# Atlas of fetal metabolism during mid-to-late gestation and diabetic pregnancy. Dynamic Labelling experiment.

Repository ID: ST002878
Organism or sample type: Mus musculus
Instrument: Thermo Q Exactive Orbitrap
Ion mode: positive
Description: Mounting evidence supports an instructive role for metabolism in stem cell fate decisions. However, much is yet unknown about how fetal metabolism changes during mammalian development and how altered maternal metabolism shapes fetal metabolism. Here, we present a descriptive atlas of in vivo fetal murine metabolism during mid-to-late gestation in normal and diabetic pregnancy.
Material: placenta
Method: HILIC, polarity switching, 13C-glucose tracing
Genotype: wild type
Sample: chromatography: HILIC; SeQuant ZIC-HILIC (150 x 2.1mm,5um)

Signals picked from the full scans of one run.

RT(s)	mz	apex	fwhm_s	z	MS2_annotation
924	72.081	3.3e5	54	1
924	89.108	1.3e5	171	-	C4H12N2 [M+H]+
927	128.947	1.1e5	17	-
931	128.953	2.1e7	17	1
931	234.917	2.9e6	17	1
931	274.910	2.1e6	17	1
931	168.946	1.4e6	17	1
931	340.881	9.7e5	20	1
931	380.874	5.3e5	24	1
931	446.845	4.0e5	27	1
931	552.809	2.2e5	27	1
931	486.837	2.0e5	27	1
931	318.899	2.0e5	17	-
931	402.882	1.5e5	20	1
931	424.863	1.5e5	24	-
931	208.938	1.3e5	17	-
931	658.773	1.1e5	27	1
931	592.801	1.0e5	30	1
931	212.032	1.0e5	17	-
934	128.948	1.1e5	17	-
945	144.927	1.0e6	14	-
945	250.891	1.6e5	10	-
945	290.883	1.5e5	10	-
948	94.930	4.8e5	10	-
948	282.839	1.1e5	13	-
955	160.901	1.6e6	24	1
955	298.813	2.4e5	24	1
955	216.867	1.5e5	17	-
958	176.875	8.8e6	17	1
958	250.050	1.2e6	27	1
958	314.786	6.1e5	14	1
958	96.928	4.9e5	21	-
958	232.841	4.1e5	14	-
958	243.980	1.9e5	21	1
958	370.753	1.9e5	14	-
958	180.871	1.4e5	14	-
958	234.839	1.1e5	14	-
958	276.831	1.1e5	14	-
962	94.930	3.0e6	17	-
976	282.839	1.1e5	17	-
